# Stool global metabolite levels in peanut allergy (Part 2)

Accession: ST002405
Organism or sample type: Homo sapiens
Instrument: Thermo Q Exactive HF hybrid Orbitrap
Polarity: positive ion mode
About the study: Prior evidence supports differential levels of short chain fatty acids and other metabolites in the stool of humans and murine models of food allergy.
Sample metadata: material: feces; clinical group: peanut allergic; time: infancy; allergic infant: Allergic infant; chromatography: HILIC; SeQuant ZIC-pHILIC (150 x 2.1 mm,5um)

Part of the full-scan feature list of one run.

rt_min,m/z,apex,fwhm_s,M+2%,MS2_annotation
7.22,174.0763,7.4e6,25,-,
7.24,158.0813,5.6e6,25,-,
7.24,104.0711,1.4e6,21,-,
7.24,310.1120,9.3e5,15,-,C11H20NO9+
7.24,206.0486,7.5e5,21,-,
7.29,112.0510,4.6e6,16,-,
7.32,176.0919,1.1e7,26,-,
7.32,228.0980,2.5e6,14,-,
7.32,186.1128,1.6e6,16,-,
7.32,310.1139,9.4e5,15,-,C11H20NO9+
7.38,197.1021,5.1e7,18,-,
7.38,219.0840,4.8e7,18,-,
7.38,167.0374,7.6e6,23,-,
7.38,214.1286,7.5e6,12,1,
7.38,179.0916,3.9e6,14,-,
7.38,143.0706,1.2e6,14,-,
7.38,129.0549,1.1e6,15,-,
7.38,111.0445,1.1e6,14,-,
7.38,170.0814,9.6e5,18,-,
7.38,165.0763,9.2e5,11,-,
7.41,158.1178,1.8e6,17,-,
7.41,235.1112,1.2e6,11,-,
7.41,182.0676,1.1e6,17,-,
7.41,282.1182,7.5e5,19,7,
7.45,126.0665,6.9e5,13,-,
7.48,148.0969,5.2e7,20,-,
7.50,328.1957,1.7e6,11,-,
7.50,235.1116,9.4e5,9,-,
7.50,132.1290,8.4e5,6,-,
7.50,220.0879,7.1e5,6,-,
7.55,248.1130,1.2e6,20,-,C10H18NO6+
7.55,140.0708,1.1e6,17,-,
7.55,267.1210,8.9e5,13,-,
7.57,137.0268,1.1e7,22,2,
7.57,262.1654,1.5e6,12,-,C12H24NO5+
7.57,376.2341,1.1e6,12,-,
7.57,267.1190,6.8e5,19,-,
7.60,376.2314,1.4e6,12,-,
7.60,227.1281,8.5e5,12,-,
7.62,132.0749,1.3e6,18,-,
7.62,92.1108,1.3e6,13,-,
7.62,262.1640,1.2e6,14,-,C12H24NO5+
7.62,87.1004,7.2e5,18,-,
7.62,135.1017,7.0e5,34,-,
7.64,139.1191,2.1e7,18,-,
7.64,206.1024,1.6e7,14,-,
7.64,188.0919,7.0e6,12,-,
7.64,144.1020,3.7e6,20,-,
7.64,132.1288,1.2e6,6,-,
7.67,132.1021,2.8e8,22,-,
7.67,246.1085,8.5e6,15,-,C9H16N3O5+
7.67,118.0502,3.9e6,11,-,
7.70,198.0873,3.8e7,11,1,
7.70,132.1296,1.3e6,11,-,
7.70,294.1170,1.2e6,11,-,N-Acetylmuramic Acid; C11H19NO8 [M+H]+
7.70,141.0958,7.8e5,5,-,
7.72,294.1190,1.1e6,12,-,N-Acetylmuramic Acid; C11H19NO8 [M+H]+
7.72,144.0656,1.0e6,13,-,
7.72,247.0801,7.4e5,11,-,
7.75,208.0605,6.4e6,8,-,C10H10NO4+
7.75,169.0974,2.4e6,20,-,
7.75,160.0971,1.8e6,9,-,
7.78,150.0776,3.6e6,15,-,
7.78,141.0360,2.2e6,8,-,
7.78,141.0346,1.5e6,6,-,
7.80,141.0659,6.9e8,14,-,
7.80,123.0555,6.8e7,12,-,
7.80,95.0609,4.0e6,10,-,
7.80,134.0813,2.7e6,17,-,C5H12NO3+
7.80,81.0454,1.8e6,10,-,
7.80,122.0716,9.8e5,10,-,
7.82,142.0632,3.9e6,12,-,
7.82,247.0932,9.1e5,13,-,
7.82,247.0912,8.1e5,15,-,
7.85,167.0566,1.1e6,13,-,
7.85,144.9824,7.5e5,69,-,
7.85,140.6683,6.9e5,12,-,
7.87,162.0762,8.2e6,20,-,
7.87,141.0354,2.7e6,6,-,
7.87,204.0869,9.6e5,15,-,C8H14NO5+
7.93,211.0683,8.1e5,6,-,
7.93,154.0501,7.3e5,19,-,
7.95,112.0509,3.4e7,16,-,
7.95,184.0640,8.2e6,12,2,
7.95,191.1027,1.3e6,10,-,
7.98,130.0866,1.5e6,24,-,
8.00,189.0870,3.7e7,13,-,
8.00,130.0502,4.0e6,15,-,
8.00,134.0327,1.1e6,14,-,
8.00,132.0747,1.0e6,8,-,
8.00,172.0607,8.2e5,12,-,
8.02,139.1192,2.8e7,18,-,
8.02,86.0971,2.2e7,18,-,
8.02,163.0603,1.9e6,17,-,
8.02,326.1796,1.9e6,17,-,
8.02,180.0657,1.4e6,12,-,
8.02,211.0693,1.2e6,13,-,
8.02,147.0654,8.0e5,18,-,
8.05,217.0683,1.4e7,12,-,
8.05,212.1128,1.3e7,18,1,
